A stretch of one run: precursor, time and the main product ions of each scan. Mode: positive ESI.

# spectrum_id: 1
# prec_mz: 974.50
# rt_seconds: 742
M/Z	intensity
964.5618	999
961.5284	693
954.8270	691
955.3969	691
960.1036	673
963.5572	624
967.4284	596
916.1618	585
971.5935	524
959.8567	523

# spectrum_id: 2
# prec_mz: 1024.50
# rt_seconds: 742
M/Z	intensity
1022.3920	999
1008.5898	926
1001.3397	925
1009.4752	725
1007.4523	701
1019.5148	683
1012.8035	677
1006.1306	655
1009.5402	611
1000.4952	583

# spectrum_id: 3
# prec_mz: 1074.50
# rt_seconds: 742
M/Z	intensity
1060.0270	999
1062.8707	902
1061.4860	870
1057.1477	807
1065.0247	777
1058.5292	773
1069.2352	773
1055.3577	710
1062.1665	709
1065.5186	649

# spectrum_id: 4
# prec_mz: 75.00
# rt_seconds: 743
M/Z	intensity
59.0507	999
69.0461	195
53.0016	175
72.0816	107
60.0812	103
60.0475	85
61.0292	84
70.0660	47
58.0668	44
56.0515	37

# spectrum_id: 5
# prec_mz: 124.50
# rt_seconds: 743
M/Z	intensity
118.0846	999
58.0641	635
59.0488	306
65.0381	181
73.0641	170
121.0301	166
77.0381	147
72.0801	145
91.0527	136
93.0608	130

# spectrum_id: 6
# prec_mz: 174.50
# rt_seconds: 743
M/Z	intensity
163.0399	999
135.0442	686
135.1084	686
149.0230	663
73.0654	475
159.0788	451
170.1003	436
112.8968	339
171.0944	323
107.0855	297

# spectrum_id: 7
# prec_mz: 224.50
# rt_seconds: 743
M/Z	intensity
205.1610	999
149.0245	911
208.1724	400
95.0861	342
180.1753	296
159.0676	270
93.0718	265
165.0569	263
220.1835	262
207.1682	254

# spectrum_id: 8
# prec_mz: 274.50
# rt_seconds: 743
M/Z	intensity
149.0238	999
150.0267	112
205.0890	49
121.0287	39
191.0838	37

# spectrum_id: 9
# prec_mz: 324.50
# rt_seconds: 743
M/Z	intensity
314.1487	999
296.1378	508
315.1455	347
314.2302	337
297.1378	205
268.1432	145
85.0260	103
241.0991	96
317.1189	85
255.1127	82

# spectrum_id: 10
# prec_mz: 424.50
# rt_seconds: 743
M/Z	intensity
412.2860	999
337.2562	458
413.2930	299
413.1278	243
414.2998	230
319.2434	201
295.1089	136
409.1854	131
410.1415	120
385.1604	108

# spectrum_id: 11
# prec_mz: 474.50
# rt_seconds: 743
M/Z	intensity
412.2868	999
430.2995	715
466.3192	583
413.2928	388
337.2562	330
448.3100	298
431.3057	229
467.3240	213
341.0213	188
445.1236	173

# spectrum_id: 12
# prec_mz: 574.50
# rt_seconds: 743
M/Z	intensity
559.1599	999
557.2406	880
517.2404	656
558.2313	445
565.3473	413
571.2742	392
561.1772	387
563.2803	377
357.2763	375
552.2788	373

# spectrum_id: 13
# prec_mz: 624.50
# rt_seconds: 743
M/Z	intensity
414.2996	999
610.1786	991
432.3095	732
355.0695	719
611.1774	656
450.3175	558
612.1838	504
542.2318	375
415.3089	365
608.3384	356

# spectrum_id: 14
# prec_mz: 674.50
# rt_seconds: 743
M/Z	intensity
664.3120	999
665.3022	440
669.2346	378
315.1182	304
666.2715	283
529.2100	267
333.1078	240
667.3339	226
443.1470	225
665.2433	213

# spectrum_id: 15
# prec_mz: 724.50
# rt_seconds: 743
M/Z	intensity
703.2064	999
704.2031	405
499.1149	286
702.2651	175
704.4417	137
705.2113	132
701.2274	129
500.1186	98
481.1053	96
501.1153	88

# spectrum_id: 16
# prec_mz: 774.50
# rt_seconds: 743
M/Z	intensity
769.4018	999
758.2296	691
760.2269	522
756.4370	433
762.4376	379
758.4598	354
755.3663	353
770.3926	303
771.4088	302
765.3572	301

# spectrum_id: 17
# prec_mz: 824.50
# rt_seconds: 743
M/Z	intensity
813.4235	999
811.9640	411
542.2310	390
504.2763	368
815.4297	353
804.4083	288
816.1517	250
814.3931	249
803.4254	227
821.4470	197

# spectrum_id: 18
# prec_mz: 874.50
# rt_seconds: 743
M/Z	intensity
857.4487	999
858.4505	592
859.4541	447
871.4304	401
853.4335	351
864.5354	302
869.4562	298
865.3716	256
855.2047	246
866.4106	239

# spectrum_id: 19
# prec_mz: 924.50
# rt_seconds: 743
M/Z	intensity
901.4590	999
902.4781	773
466.3188	398
907.4698	396
903.4741	325
921.5464	301
912.4675	298
906.2383	296
905.5128	290
542.2250	279

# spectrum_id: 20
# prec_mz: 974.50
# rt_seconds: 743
M/Z	intensity
504.2737	999
969.5861	759
970.5924	600
964.5687	430
970.2999	420
954.5087	401
971.5878	362
951.9380	349
956.5834	333
961.5526	333

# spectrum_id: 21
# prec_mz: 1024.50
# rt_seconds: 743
M/Z	intensity
1005.2237	999
1008.5828	889
1001.5699	884
1004.5471	866
1013.5062	865
1009.9022	843
1006.1073	840
1009.5321	726
1011.5403	706
1019.2454	643

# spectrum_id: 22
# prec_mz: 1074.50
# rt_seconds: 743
M/Z	intensity
1071.7579	999
1062.5741	947
1053.6013	914
1054.6080	891
1064.3329	838
1051.7914	833
1058.5225	788
1052.6277	683
1068.4733	682
1059.4230	578

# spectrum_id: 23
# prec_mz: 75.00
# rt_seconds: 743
M/Z	intensity
59.0491	999
69.0433	341
60.0788	142
53.0034	128
72.0807	105
60.0463	80
61.0262	63
51.0228	58
58.0632	51
56.0528	50

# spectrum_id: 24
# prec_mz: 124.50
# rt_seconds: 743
M/Z	intensity
118.0872	999
58.0647	761
59.0492	355
65.0368	295
73.0635	240
59.0716	194
121.0340	184
91.0559	171
77.0390	163
95.0656	162

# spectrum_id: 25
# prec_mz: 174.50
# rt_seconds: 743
M/Z	intensity
163.0440	999
149.0281	976
135.0487	875
91.0550	657
77.0387	592
67.0547	487
142.9949	466
84.9594	462
73.0654	456
172.1512	431

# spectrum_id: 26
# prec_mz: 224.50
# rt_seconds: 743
M/Z	intensity
205.1582	999
149.0231	960
208.1693	490
220.1807	453
165.0550	419
219.1755	380
180.1748	353
159.0661	346
217.1097	327
121.0642	313

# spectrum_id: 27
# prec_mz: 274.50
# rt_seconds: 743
M/Z	intensity
149.0224	999
150.0250	125
205.0860	56
121.0282	42

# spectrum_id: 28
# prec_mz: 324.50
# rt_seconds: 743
M/Z	intensity
314.1502	999
296.1397	633
315.1442	425
314.2318	310
275.1014	139
241.0976	138
268.1422	130
287.0982	109
297.1350	102
315.2384	101

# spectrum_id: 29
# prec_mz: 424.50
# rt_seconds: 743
M/Z	intensity
412.2856	999
337.2537	406
413.2914	377
319.2438	299
209.1323	151
414.2932	135
338.2617	113
413.1288	112
227.1431	97
295.2367	66

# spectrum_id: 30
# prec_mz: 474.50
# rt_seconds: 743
M/Z	intensity
412.2846	999
430.2959	605
466.3168	531
413.2888	445
337.2520	359
448.3055	339
467.3205	200
431.2984	198
319.2412	145
338.2581	123

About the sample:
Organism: Homo sapiens
Mass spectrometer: TripleTOF 5600+
Study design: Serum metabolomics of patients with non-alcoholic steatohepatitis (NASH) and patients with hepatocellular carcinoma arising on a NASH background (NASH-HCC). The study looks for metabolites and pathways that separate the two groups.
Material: serum
Clinical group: NASH with hepatocellular carcinoma
Method: SWATH positive mode
Data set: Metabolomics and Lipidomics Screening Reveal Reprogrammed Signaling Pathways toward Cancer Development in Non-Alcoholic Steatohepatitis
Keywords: NASH, HCC, Cancer, Metabolomics
